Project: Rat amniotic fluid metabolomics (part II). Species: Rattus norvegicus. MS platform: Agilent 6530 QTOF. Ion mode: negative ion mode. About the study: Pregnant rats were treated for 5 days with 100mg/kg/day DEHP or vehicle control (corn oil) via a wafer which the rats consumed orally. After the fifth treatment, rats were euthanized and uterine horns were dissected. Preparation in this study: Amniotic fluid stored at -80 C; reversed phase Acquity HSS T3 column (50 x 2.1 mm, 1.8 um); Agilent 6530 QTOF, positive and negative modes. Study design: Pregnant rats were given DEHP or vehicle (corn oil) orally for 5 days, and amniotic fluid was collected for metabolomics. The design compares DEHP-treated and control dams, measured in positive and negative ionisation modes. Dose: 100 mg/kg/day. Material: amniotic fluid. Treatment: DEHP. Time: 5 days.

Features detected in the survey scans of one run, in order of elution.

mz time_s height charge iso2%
630.302 1307 2.6e3 1 -
692.270 1307 1.3e3 1 -
295.226 1307 1.1e3 - -
634.244 1307 1.0e3 - -
562.520 1307 9.3e2 - -
299.152 1307 1.7e3 - -
284.223 1308 2.0e3 - -
474.263 1308 3.2e3 - -
526.315 1308 2.6e3 1 -
297.238 1309 4.0e3 - -
410.271 1309 3.6e3 - -
366.211 1309 2.8e3 - -
383.256 1309 1.5e3 1 -
365.141 1309 1.5e3 - -
495.278 1309 1.3e3 1 -
155.000 1309 1.2e3 - -
417.230 1309 9.9e2 - -
424.286 1309 3.8e3 1 -
243.196 1309 3.7e3 - -
235.170 1309 3.1e3 - -
285.243 1309 2.9e3 - -
610.247 1310 4.2e3 1 15
674.290 1310 3.2e3 1 -
804.246 1310 1.7e3 1 -
281.863 1310 1.2e3 - -
596.274 1310 3.7e3 1 41
624.263 1310 3.2e3 1 -
736.259 1310 2.6e3 1 -
531.288 1310 2.2e3 - -
478.294 1310 1.9e3 1 -
269.839 1310 1.7e3 - -
235.858 1310 1.5e3 - -
669.273 1310 1.4e3 - -
658.247 1310 1.1e3 1 56
189.871 1310 9.4e2 - -
678.231 1310 9.3e2 1 -
271.835 1311 1.9e3 - -
269.212 1311 1.6e3 - -
215.869 1311 1.6e3 - -
125.873 1311 9.9e2 - -
664.264 1311 1.3e3 - -
187.875 1311 9.8e2 - -
298.242 1311 9.6e2 - -
271.228 1312 4.4e3 1 -
293.211 1312 3.8e3 1 -
260.909 1312 1.1e3 - -
621.320 1313 3.9e3 1 33
429.297 1313 2.7e3 1 -
475.306 1313 2.6e3 - -
203.885 1314 1.8e3 - -
164.836 1314 1.3e3 - -
243.889 1314 1.1e3 - -
209.834 1314 1.1e3 - -
456.200 1314 9.7e2 - -
119.908 1314 4.8e3 - -
668.273 1314 4.1e3 - -
207.837 1314 3.1e3 - -
658.243 1314 1.4e3 1 49
664.260 1314 1.3e3 - -
539.519 1314 1.2e3 - -
742.275 1314 1.2e3 1 -
257.819 1314 1.1e3 - -
726.230 1314 1.1e3 - -
686.248 1315 9.4e2 - -
201.889 1316 2.4e3 - -
233.861 1316 2.3e3 - -
694.285 1316 2.1e3 1 -
309.167 1316 1.5e3 - -
249.150 1316 1.5e3 - -
160.842 1317 2.9e3 - -
431.315 1317 2.7e3 1 -
694.289 1317 2.7e3 1 -
636.259 1317 2.6e3 - -
622.292 1317 2.5e3 1 -
279.867 1317 2.0e3 - -
700.305 1317 1.7e3 1 -
650.277 1317 1.6e3 - -
221.946 1317 1.4e3 - -
762.273 1317 1.2e3 1 -
477.315 1317 4.1e3 - -
217.865 1317 1.1e3 - -
660.259 1318 4.5e3 1 -
383.234 1318 3.0e3 - -
170.870 1318 1.6e3 - -
646.289 1318 3.9e3 1 45
724.303 1318 3.3e3 1 -
786.276 1318 2.7e3 1 -
516.285 1318 2.2e3 - -
714.275 1318 1.9e3 1 -
675.276 1318 1.7e3 1 -
854.261 1318 1.5e3 1 -
594.301 1318 1.5e3 1 -
708.260 1318 1.5e3 1 69
502.142 1318 1.4e3 - -
243.892 1318 1.4e3 - -
529.306 1318 1.4e3 - -
153.869 1318 1.3e3 - -
217.950 1318 1.2e3 - -
792.286 1318 1.2e3 - -
776.246 1318 1.2e3 - -
211.918 1318 1.2e3 - -
516.154 1318 9.8e2 - -
393.278 1318 9.5e2 - -
602.301 1319 2.8e3 1 -
680.319 1319 1.6e3 - -
583.324 1319 1.5e3 - -
494.108 1319 1.0e3 1 -
85.947 1319 1.2e3 - -
568.266 1320 4.9e3 1 -
162.839 1320 2.5e3 - -
600.205 1320 2.1e3 - -
630.238 1320 1.6e3 1 -
359.187 1320 1.2e3 - -
498.320 1320 1.2e3 - -
382.261 1320 1.1e3 - -
492.111 1320 1.1e3 - -
592.267 1320 4.3e3 1 -
558.238 1320 1.8e3 - -
654.236 1320 1.7e3 1 -
722.224 1320 1.2e3 - -
219.850 1320 1.0e3 - -
205.840 1321 2.9e3 - -
624.205 1321 2.5e3 1 -
502.146 1321 1.3e3 1 -
582.234 1321 1.3e3 - -
380.267 1321 1.2e3 - -
117.929 1321 3.1e3 - -
136.892 1321 3.0e3 - -
215.871 1321 1.5e3 - -
184.913 1322 1.2e3 - -
313.240 1322 1.2e3 - -
300.903 1322 1.1e3 - -
372.900 1322 1.3e3 - -
508.874 1322 9.7e2 - -
165.895 1323 2.0e3 - -
269.212 1323 3.3e3 - -
365.229 1323 1.4e3 - -
622.289 1324 3.0e3 1 -
700.305 1324 2.4e3 - -
684.259 1324 1.2e3 1 -
768.294 1324 1.1e3 - -
215.033 1324 1.0e3 - -
830.266 1324 9.4e2 - -
650.277 1324 4.4e3 1 -
724.305 1324 3.9e3 1 -
636.260 1324 3.8e3 1 21
694.287 1324 3.8e3 1 -
646.290 1324 3.8e3 - -
786.275 1324 2.5e3 1 -
504.307 1324 2.4e3 1 -
762.274 1324 1.8e3 - -
213.185 1324 1.8e3 - -
648.288 1324 1.7e3 1 -
736.258 1324 1.4e3 1 -
271.225 1324 1.4e3 - -
708.262 1324 1.3e3 1 60
854.260 1324 1.3e3 1 -
426.169 1324 1.0e3 - -
842.591 1325 3.5e3 1 20
159.946 1325 3.0e3 - -
393.283 1325 2.1e3 - -
382.184 1325 2.0e3 - -
585.343 1325 1.7e3 1 -
818.588 1325 1.5e3 1 -
528.309 1325 5.2e3 1 -
602.302 1325 4.4e3 1 44
301.263 1325 1.6e3 - -
403.213 1325 1.5e3 - -
231.931 1325 1.3e3 - -
134.864 1326 2.4e3 - -
544.267 1326 1.7e3 1 -
378.117 1326 1.0e3 - -
600.205 1327 4.8e3 1 -
624.206 1327 3.7e3 1 -
295.227 1327 1.6e3 - -
977.561 1327 1.2e3 1 -
225.063 1327 9.4e2 - -
417.260 1327 9.4e2 - -
335.234 1327 4.7e3 1 36
273.186 1327 2.4e3 - -
630.237 1327 2.3e3 1 -
558.239 1327 1.7e3 - -
722.227 1327 1.3e3 1 -
333.219 1327 1.3e3 - -
509.335 1327 1.0e3 - -
655.239 1327 9.9e2 - -
626.272 1328 2.6e3 - -
443.243 1328 2.4e3 1 -
445.256 1328 1.8e3 - -
688.253 1328 1.2e3 - -
728.243 1328 1.2e3 1 -
670.287 1328 2.8e3 - -
309.173 1328 2.2e3 - -
738.269 1328 1.9e3 1 -
598.287 1328 1.9e3 1 -
794.587 1328 1.7e3 - -
413.252 1328 1.3e3 - -
480.311 1328 1.2e3 - -
806.257 1328 1.1e3 - -
155.001 1328 9.6e2 - -
553.333 1329 1.4e3 - -
160.841 1329 2.5e3 - -
382.258 1329 2.4e3 - -
279.867 1329 1.2e3 - -
502.143 1330 1.9e3 - -
213.185 1330 1.5e3 - -
492.113 1330 1.3e3 - -
429.218 1330 1.2e3 - -
281.864 1330 1.1e3 - -
257.212 1330 1.1e3 - -
269.837 1330 1.0e3 - -
235.858 1330 1.0e3 - -
184.913 1330 1.0e3 - -
162.839 1331 2.3e3 - -
203.886 1331 1.4e3 - -
201.889 1331 2.3e3 - -
166.924 1331 1.8e3 - -
440.888 1331 1.3e3 - -
271.835 1331 9.9e2 - -
304.913 1332 2.3e3 - -
121.905 1332 1.8e3 - -
135.899 1332 1.5e3 - -
387.222 1332 1.1e3 - -
184.907 1332 9.7e2 - -
102.949 1332 3.2e3 - -
310.930 1332 2.6e3 - -
205.840 1332 2.4e3 - -
131.048 1332 2.1e3 - -
378.917 1332 1.7e3 - -
372.901 1332 1.4e3 - -
164.837 1332 9.8e2 - -
125.874 1332 9.4e2 - -
316.945 1332 9.3e2 - -
164.926 1333 4.0e3 - -
207.836 1333 2.5e3 - -
232.915 1333 1.8e3 - -
198.931 1333 1.5e3 - -
516.155 1333 1.7e3 1 72
233.861 1333 1.7e3 - -
504.143 1333 1.5e3 - -
494.107 1333 1.5e3 - -
506.128 1333 1.2e3 - -
260.908 1333 1.0e3 - -
194.923 1333 1.0e3 - -
604.317 1334 9.7e2 1 -
149.993 1334 9.7e2 - -
600.286 1334 2.6e3 1 -
806.261 1334 2.5e3 1 -
744.290 1334 2.3e3 1 -
666.275 1334 2.2e3 1 -
660.261 1334 2.1e3 - -
361.203 1334 2.0e3 1 -
681.253 1334 1.1e3 - -
512.198 1334 1.0e3 - -
796.231 1334 9.9e2 - -
132.868 1335 2.8e3 - -
102.937 1335 1.9e3 - -
180.899 1335 1.3e3 - -
694.266 1335 1.3e3 1 -
710.244 1335 1.1e3 1 -
363.251 1335 9.3e2 - -
738.276 1335 5.0e3 1 14
159.946 1335 3.2e3 - -
115.956 1335 2.4e3 - -
179.056 1335 2.2e3 - -
429.232 1335 2.0e3 1 -
85.947 1335 1.8e3 - -
655.344 1335 1.1e3 - -
171.138 1335 1.1e3 - -
171.939 1335 1.0e3 - -
467.171 1335 1.0e3 - -
766.560 1335 1.0e3 - -
218.958 1335 9.5e2 - -
688.262 1336 2.1e3 1 52
537.084 1336 2.0e3 - -
413.242 1336 1.8e3 - -
599.296 1336 1.8e3 - -
339.217 1336 1.6e3 - -
231.931 1336 1.3e3 - -
377.446 1336 1.3e3 - -
640.256 1336 1.2e3 1 -
225.062 1336 1.1e3 - -
391.465 1336 1.0e3 - -
349.244 1336 9.3e2 - -
520.265 1336 2.6e3 1 -
677.308 1336 2.0e3 - -
728.248 1336 1.4e3 1 -
317.176 1336 9.5e2 - -
556.318 1337 4.7e3 1 55
973.630 1337 2.2e3 1 25
295.228 1337 2.1e3 - -
652.297 1337 1.0e3 - -
457.147 1337 9.3e2 - -
634.335 1337 2.5e3 - -
160.842 1337 2.3e3 - -
450.269 1337 2.2e3 - -
153.868 1337 1.4e3 - -
243.890 1337 1.3e3 - -
997.628 1337 1.2e3 - -
624.295 1337 1.1e3 - -
502.151 1338 2.6e3 1 70
313.270 1338 2.5e3 1 -
662.276 1338 1.4e3 1 -
172.869 1338 1.3e3 - -
175.957 1338 1.2e3 - -
659.338 1338 1.0e3 - -
488.247 1338 3.2e3 1 -
251.201 1338 3.0e3 - -
342.265 1338 1.1e3 - -
279.867 1338 1.1e3 - -
235.859 1338 9.5e2 - -
271.836 1338 9.4e2 - -
164.926 1339 3.7e3 - -
345.244 1339 3.0e3 - -
205.841 1339 2.6e3 - -
162.839 1339 2.2e3 - -
304.912 1339 2.2e3 - -
518.152 1339 1.5e3 - -
102.946 1339 2.6e3 - -
207.836 1339 2.2e3 - -
670.391 1339 2.0e3 1 -
494.108 1339 1.9e3 - -
440.889 1339 1.3e3 - -
164.836 1339 1.2e3 - -
365.261 1339 1.1e3 - -
149.918 1339 1.1e3 - -
604.317 1340 2.8e3 - -
166.923 1340 1.4e3 - -
232.916 1340 1.3e3 - -
370.243 1340 1.2e3 - -
744.299 1340 1.2e3 - -
182.899 1340 9.9e2 - -
508.877 1340 9.7e2 - -
201.889 1340 2.2e3 - -
516.154 1340 2.2e3 1 -
682.333 1340 1.7e3 - -
506.132 1340 1.6e3 1 83
203.886 1340 1.5e3 - -
606.316 1340 1.3e3 - -
656.255 1340 1.2e3 - -
594.281 1341 2.5e3 1 -
492.114 1341 2.0e3 - -
552.311 1341 1.2e3 - -
584.256 1341 1.1e3 - -
662.268 1341 1.5e3 - -
215.871 1341 1.1e3 - -
658.333 1342 3.7e3 1 -
386.286 1342 1.2e3 - -
648.303 1342 1.2e3 - -
788.282 1342 1.1e3 - -
706.255 1342 1.0e3 - -
194.924 1342 9.8e2 - -
726.315 1342 9.8e2 - -
720.292 1342 2.0e3 - -
686.276 1342 1.8e3 1 53
170.871 1342 1.4e3 - -
148.930 1342 1.1e3 - -
760.274 1342 9.8e2 - -
736.260 1342 9.6e2 - -
822.245 1342 9.5e2 1 -
764.290 1343 4.4e3 1 13
506.326 1343 3.3e3 - -
483.240 1343 2.9e3 - -
832.278 1343 2.2e3 1 -
692.293 1343 2.0e3 1 50
770.307 1343 1.7e3 1 -
714.276 1343 1.7e3 1 54
507.337 1343 1.1e3 - -
457.142 1343 1.0e3 - -
349.242 1343 9.3e2 - -
624.305 1343 5.0e3 1 44
546.282 1343 4.0e3 1 -
578.219 1343 1.8e3 1 -
429.266 1343 1.7e3 - -
498.188 1343 1.7e3 - -
754.262 1343 1.4e3 1 44
832.514 1343 1.3e3 1 -
481.186 1343 1.2e3 1 -
371.239 1343 1.2e3 - -
512.195 1344 1.6e3 1 -
536.253 1344 1.4e3 - -
500.188 1344 1.2e3 - -
490.159 1344 1.0e3 - -
301.220 1344 2.0e3 - -
215.032 1344 1.3e3 - -
792.574 1345 2.8e3 1 -
554.345 1345 1.4e3 - -
251.201 1345 2.1e3 - -
469.168 1345 9.9e2 - -
552.309 1346 2.8e3 1 -
354.150 1346 2.0e3 - -
279.164 1346 1.7e3 - -
748.550 1346 1.6e3 1 -
407.205 1346 1.6e3 - -
630.331 1346 1.1e3 - -
325.185 1346 1.1e3 - -
623.095 1346 1.0e3 - -
331.183 1346 1.0e3 - -
285.161 1346 4.9e3 1 33
477.390 1346 4.7e3 - -
